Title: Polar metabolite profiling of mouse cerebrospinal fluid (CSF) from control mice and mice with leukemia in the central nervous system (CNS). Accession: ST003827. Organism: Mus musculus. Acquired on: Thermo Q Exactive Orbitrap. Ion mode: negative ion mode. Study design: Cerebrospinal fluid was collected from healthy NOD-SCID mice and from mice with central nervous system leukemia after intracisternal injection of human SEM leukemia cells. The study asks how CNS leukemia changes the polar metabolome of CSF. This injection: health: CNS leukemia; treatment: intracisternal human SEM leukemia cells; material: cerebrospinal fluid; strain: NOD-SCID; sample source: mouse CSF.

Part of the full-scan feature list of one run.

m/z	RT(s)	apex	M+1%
139.051	150	8.3e5	-
463.037	150	7.6e5	-
117.046	150	7.0e5	-
181.062	150	7.0e5	-
483.023	150	6.8e5	-
289.029	150	6.5e5	-
152.055	150	4.9e5	-
369.047	152	4.0e6	-
133.041	152	3.5e6	9
122.044	152	1.6e6	-
122.025	152	1.3e6	-
148.060	152	8.5e5	-
112.040	152	8.5e5	-
172.052	152	5.0e5	-
149.992	152	5.0e5	-
94.030	152	4.6e5	-
151.040	154	2.7e6	-
149.000	154	8.5e5	-
152.036	154	7.3e5	-
120.067	154	6.8e5	-
242.067	154	4.8e5	-
113.024	155	5.6e6	8
134.049	155	1.2e6	-
136.017	155	5.6e5	-
178.984	157	1.0e6	-
108.046	157	8.7e5	-
172.025	157	5.7e5	-
171.012	158	4.3e6	-
515.982	158	3.8e6	26
317.052	158	2.3e6	15
91.022	158	2.2e6	-
121.030	158	9.2e5	-
149.000	158	8.2e5	-
329.052	158	7.9e5	-
324.019	158	6.2e5	-
148.988	158	6.0e5	-
224.986	158	5.9e5	-
545.974	158	5.5e5	-
137.024	158	5.3e5	-
139.007	160	6.4e5	-
398.970	160	5.6e5	-
135.002	160	4.9e5	-
646.988	162	1.4e6	-
477.008	162	7.8e5	-
279.015	162	6.0e5	25
182.987	162	5.9e5	-
353.052	163	2.6e6	13
381.982	163	2.3e6	12
225.040	163	2.0e6	14
178.985	163	1.1e6	-
355.031	163	9.7e5	18
278.013	163	4.7e5	-
194.011	165	5.7e6	-
224.978	165	3.2e6	-
122.003	165	2.1e6	-
178.984	165	1.3e6	-
120.009	165	1.0e6	-
85.030	165	8.9e5	-
139.007	165	8.2e5	-
123.010	165	7.6e5	-
410.961	165	5.3e5	-
174.997	165	4.8e5	-
96.999	165	4.6e5	-
120.067	166	9.6e5	-
148.040	166	5.5e5	-
131.071	168	1.3e6	-
240.052	168	5.9e5	-
197.009	170	2.1e6	-
295.010	170	1.4e6	15
185.046	170	4.8e5	-
220.019	171	4.2e6	-
129.019	171	3.8e6	-
154.998	171	1.9e6	-
284.024	171	1.2e6	-
165.993	171	7.4e5	-
148.023	171	6.2e5	-
222.971	171	5.6e5	-
223.985	173	5.8e6	-
364.062	173	4.7e6	17
161.989	173	4.3e6	-
310.003	173	2.1e6	22
413.943	173	1.9e6	16
261.937	173	1.5e6	-
178.984	173	1.3e6	-
166.054	173	1.1e6	-
549.951	173	1.0e6	37
126.012	173	8.8e5	-
136.040	173	8.2e5	-
210.041	173	7.3e5	-
266.013	173	4.9e5	-
448.966	174	5.5e6	-
195.004	174	2.9e6	-
115.040	174	2.4e6	-
165.997	174	9.9e5	-
148.988	174	6.6e5	-
223.980	174	5.6e5	-
84.009	174	5.1e5	-
127.051	174	4.9e5	-
446.997	174	4.6e5	-
178.985	176	1.2e6	-
101.061	176	1.0e6	-
151.989	176	8.1e5	-
194.997	176	7.3e5	-
335.041	176	7.1e5	-
508.013	176	6.3e5	26
144.030	176	6.1e5	-
165.056	176	5.6e5	-
210.956	176	5.3e5	-
186.041	176	5.2e5	-
289.057	176	4.7e5	-
302.986	177	3.6e6	8
125.036	178	4.5e6	-
138.002	178	1.7e6	-
179.046	178	1.5e6	-
449.970	178	1.2e6	-
98.025	178	1.1e6	-
468.954	178	1.1e6	25
188.986	178	9.7e5	-
118.997	178	7.9e5	-
483.036	178	7.5e5	27
89.007	178	5.6e5	-
132.979	178	5.3e5	-
141.019	179	2.4e6	-
241.036	179	2.0e6	-
209.009	179	1.5e6	-
223.036	179	1.1e6	11
116.035	179	9.4e5	-
149.000	179	8.2e5	-
219.078	179	7.7e5	-
232.988	179	7.3e5	-
133.994	179	7.1e5	-
118.005	179	4.9e5	-
247.073	179	4.9e5	-
123.056	181	5.2e6	10
99.009	181	4.0e6	-
742.956	181	1.8e6	-
465.073	181	1.7e6	22
143.035	181	1.0e6	-
239.020	181	5.2e5	-
178.981	181	5.2e5	-
447.004	181	5.2e5	-
192.012	181	5.0e5	-
213.040	181	5.0e5	-
327.036	181	4.9e5	-
209.003	182	3.1e6	-
136.994	182	2.6e6	-
179.992	182	1.2e6	-
194.046	182	1.1e6	-
229.036	182	8.8e5	-
346.981	182	7.5e5	18
148.988	182	6.6e5	-
174.077	182	6.3e5	-
225.052	182	5.7e5	-
212.057	182	4.8e5	-
241.083	184	3.0e6	10
348.978	184	1.3e6	44
166.051	184	1.1e6	-
563.020	184	9.4e5	-
265.035	184	6.9e5	-
123.010	184	6.9e5	-
743.960	184	6.4e5	-
407.002	186	4.2e6	19
385.072	186	1.2e6	17
165.019	186	8.3e5	-
195.041	186	7.7e5	-
453.025	186	5.8e5	-
169.025	186	5.3e5	-
370.973	187	7.8e5	-
397.948	187	2.9e6	-
339.029	187	2.2e6	-
366.970	187	1.6e6	-
315.036	187	1.2e6	18
442.933	187	1.2e6	16
182.046	187	9.1e5	-
347.968	187	8.6e5	-
211.025	187	7.2e5	-
307.068	187	6.3e5	-
399.058	187	5.8e5	-
212.835	187	4.6e5	-
535.078	189	5.5e5	-
105.936	189	5.1e5	-
415.007	190	1.6e6	18
155.000	190	6.7e5	-
270.062	190	6.1e5	-
424.958	190	5.8e5	-
371.017	190	4.7e5	-
534.995	191	1.1e6	-
128.035	192	2.9e6	-
139.051	192	9.1e5	-
166.985	192	5.0e5	-
123.902	194	1.3e6	-
178.984	194	1.2e6	-
110.025	194	1.1e6	-
154.051	194	9.1e5	-
108.004	194	6.0e5	-
533.992	195	4.3e6	-
162.903	195	5.6e6	-
164.900	195	3.8e6	-
491.885	195	9.2e5	-
149.994	195	8.6e5	-
